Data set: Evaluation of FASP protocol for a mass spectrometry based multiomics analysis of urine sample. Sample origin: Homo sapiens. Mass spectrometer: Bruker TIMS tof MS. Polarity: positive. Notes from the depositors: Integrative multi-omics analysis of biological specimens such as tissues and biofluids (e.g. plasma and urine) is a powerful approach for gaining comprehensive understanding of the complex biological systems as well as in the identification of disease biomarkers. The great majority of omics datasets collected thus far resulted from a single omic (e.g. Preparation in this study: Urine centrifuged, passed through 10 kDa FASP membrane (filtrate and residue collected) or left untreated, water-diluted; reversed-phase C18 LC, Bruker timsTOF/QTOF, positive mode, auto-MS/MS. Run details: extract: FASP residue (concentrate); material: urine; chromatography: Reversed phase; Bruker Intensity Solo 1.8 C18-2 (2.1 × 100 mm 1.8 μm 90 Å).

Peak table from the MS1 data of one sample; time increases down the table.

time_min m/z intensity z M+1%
2.52 248.1483 3.0e3 - -
2.52 292.1015 2.7e3 - -
2.54 250.0372 7.4e3 1 12
2.55 344.0898 2.4e3 - -
2.57 230.1854 8.7e3 1 13
2.57 273.1436 2.7e3 - -
2.60 170.0554 3.1e3 - -
2.60 46.0651 2.2e3 - -
2.61 230.1127 4.8e3 - -
2.62 160.1074 2.4e3 - -
2.63 112.0386 2.5e3 - -
2.65 288.0704 2.3e3 - -
2.67 317.0790 3.3e3 - -
2.67 184.1073 3.0e3 1 14
2.67 302.0843 2.5e3 - -
2.68 182.1281 2.4e3 - -
2.69 159.0758 3.8e3 - -
2.72 218.1128 1.1e4 - -
2.73 114.0543 2.6e3 - -
2.76 71.0603 4.6e3 - -
2.76 240.0947 2.9e3 - -
2.77 201.0862 8.1e3 - -
2.78 259.1026 3.4e3 1 26
2.78 220.1276 3.4e3 - -
2.78 86.0963 2.4e3 - -
2.85 342.1470 7.9e3 1 20
2.85 370.1706 3.2e3 - -
2.89 159.1487 3.6e3 1 13
2.89 211.1434 2.9e3 - -
2.90 463.1665 6.2e3 - -
2.92 300.1068 4.0e3 - -
2.94 156.0637 2.8e3 - -
2.95 203.1210 4.8e3 - -
2.95 361.2068 3.6e3 - -
2.96 199.0819 8.4e3 1 11
2.97 153.0402 4.2e3 - -
2.97 170.0921 2.7e3 - -
2.97 221.0640 2.5e3 - -
2.97 173.0553 2.2e3 - -
2.98 208.0618 2.7e3 - -
2.99 380.1554 2.6e3 - -
3.00 231.1593 2.8e3 - -
3.00 158.1283 2.8e3 - -
3.01 132.1013 5.2e3 - -
3.01 543.1042 4.4e3 1 29
3.04 249.0533 5.9e3 - -
3.04 91.0540 4.7e3 - -
3.04 119.0486 2.7e3 - -
3.05 123.0435 3.2e3 - -
3.06 136.0752 7.1e3 - -
3.06 242.0652 2.8e3 - -
3.07 116.0701 2.8e3 1 13
3.08 408.0518 5.6e3 - -
3.09 165.0541 7.3e3 - -
3.09 183.0840 4.5e3 - -
3.09 220.1198 3.4e3 1 15
3.10 203.0480 4.8e3 - -
3.12 261.1438 3.7e3 1 22
3.13 426.0624 3.6e3 - -
3.14 270.1076 3.9e3 - -
3.14 376.1271 2.7e3 1 25
3.14 197.0050 2.5e3 - -
3.17 387.1864 7.7e3 - -
3.17 364.0623 5.4e3 - -
3.18 503.1489 4.1e3 - -
3.25 61.0395 3.9e3 - -
3.27 271.1392 1.1e4 - -
3.29 241.1113 2.4e3 - -
3.32 196.0823 4.0e3 - -
3.32 166.0716 2.2e3 - -
3.32 222.0979 2.5e3 - -
3.36 277.0740 2.3e3 1 30
3.37 240.0496 5.2e3 - -
3.39 212.0548 2.2e3 - -
3.41 245.1600 8.6e3 - -
3.41 294.0997 4.3e3 1 19
3.42 257.1124 5.5e3 - -
3.46 305.0689 3.8e3 - -
3.46 665.1262 2.5e3 1 40
3.47 305.0969 6.5e3 - -
3.47 359.1074 3.5e3 1 24
3.47 130.0493 2.6e3 - -
3.47 167.0552 2.2e3 - -
3.48 365.1730 7.3e3 1 24
3.49 174.1233 8.2e3 1 12
3.51 275.1229 5.9e3 - -
3.52 259.0634 2.5e3 - -
3.53 227.0768 8.7e3 - -
3.53 168.1126 7.0e3 - -
3.53 181.0714 6.0e3 - -
3.53 148.0599 5.0e3 - -
3.53 342.0809 2.9e3 - -
3.53 408.1964 2.6e3 - -
3.53 344.1330 2.2e3 - -
3.54 148.0388 6.8e3 - -
3.54 157.0714 5.4e3 - -
3.54 339.1022 2.9e3 - -
3.54 182.0669 8.2e3 - -
3.54 327.0787 2.9e3 - -
3.54 325.0739 2.6e3 1 23
3.58 185.0664 9.5e3 - -
3.58 182.1282 8.6e3 1 13
3.58 601.2737 4.5e3 2 68
3.58 114.0656 2.2e3 - -
3.59 166.0494 5.4e3 - -
3.59 261.0974 3.6e3 1 19
3.59 301.0845 2.5e3 1 25
3.61 241.1287 2.7e3 - -
3.66 330.1172 5.1e3 1 24
3.66 303.0680 3.9e3 - -
3.67 283.1390 2.5e3 1 16
3.70 499.1147 1.0e4 1 26
3.70 238.1542 8.3e3 - -
3.73 236.1136 4.0e3 1 14
3.73 343.0624 4.0e3 - -
3.74 164.0733 3.9e3 1 13
3.74 241.0811 2.4e3 - -
3.75 145.0490 8.5e3 1 12
3.76 321.0805 5.1e3 - -
3.78 167.0697 4.3e3 - -
3.79 374.1295 4.4e3 1 20
3.79 238.0925 2.2e3 - -
3.80 385.1274 5.2e3 1 17
3.81 259.0916 5.8e3 - -
3.81 378.1381 5.3e3 - -
3.81 159.0645 2.4e3 - -
3.84 112.0500 7.3e3 1 8
3.84 515.2080 3.3e3 1 33
3.84 383.0937 2.6e3 - -
3.85 258.1076 1.0e4 1 16
3.86 187.1071 2.9e3 - -
3.89 233.1125 7.4e3 - -
3.91 85.0283 8.7e3 - -
3.91 45.0337 5.7e3 - -
3.91 136.0754 5.5e3 - -
3.91 44.0493 5.0e3 - -
3.91 72.0806 4.7e3 - -
3.91 84.0442 4.2e3 - -
3.91 43.0178 3.8e3 - -
3.91 57.0447 3.2e3 - -
3.91 71.0604 2.5e3 - -
3.91 56.0491 2.3e3 - -
3.91 158.0805 2.3e3 - -
3.91 55.0540 2.2e3 - -
3.91 73.0285 2.2e3 - -
3.97 226.1544 3.9e3 1 20
3.97 289.1491 3.6e3 - -
4.03 215.1020 2.9e3 - -
4.10 196.0964 2.1e3 - -
4.11 412.1227 2.5e3 - -
4.13 156.0638 2.9e3 - -
4.15 267.1333 1.1e4 1 17
4.16 546.5742 2.3e3 3 61
4.17 442.1056 5.1e3 - -
4.17 185.0916 2.9e3 1 23
4.19 174.1232 9.5e3 1 12
4.19 287.0866 8.4e3 1 17
4.19 601.1973 2.4e3 1 29
4.22 171.0872 8.6e3 - -
4.22 402.1131 3.1e3 - -
4.23 263.0866 4.6e3 - -
4.25 366.9283 2.8e3 2 30
4.27 367.1784 2.2e3 - -
4.29 602.0088 3.3e3 1 15
4.30 602.2592 4.2e3 - -
4.30 217.0350 2.7e3 - -
4.31 165.0541 2.4e3 - -
4.32 182.0805 9.5e3 - -
4.32 523.0674 5.8e3 - -
4.32 284.0192 5.7e3 - -
4.33 443.1102 4.3e3 - -
4.35 263.0403 7.1e3 - -
4.35 465.2137 3.9e3 3 52
4.37 264.0340 3.5e3 - -
4.39 362.9290 8.1e3 2 35
4.39 130.0646 5.8e3 - -
4.39 314.1210 2.3e3 3 40
4.40 363.1795 6.0e3 - -
4.40 483.5697 5.9e3 3 64
4.40 201.0210 3.0e3 - -
4.41 175.0860 7.9e3 1 13
4.41 725.8276 6.5e3 2 71
4.41 157.0754 3.4e3 - -
4.41 395.1894 3.2e3 2 45
4.41 390.6865 3.0e3 2 60
4.41 544.5822 2.6e3 3 98
4.41 158.0597 2.6e3 - -
4.42 526.5838 3.4e3 3 77
4.42 390.9378 2.8e3 - -
4.42 395.4409 2.4e3 - -
4.43 734.3350 6.0e3 2 78
4.43 222.0950 2.6e3 - -
4.44 136.0752 4.0e3 - -
4.44 476.5496 3.7e3 3 55
4.44 961.3422 3.4e3 - -
4.45 735.8294 3.3e3 2 96
4.45 528.9025 3.2e3 3 70
4.46 218.0475 4.0e3 1 16
4.46 230.1128 2.7e3 - -
4.47 492.2012 3.7e3 1 20
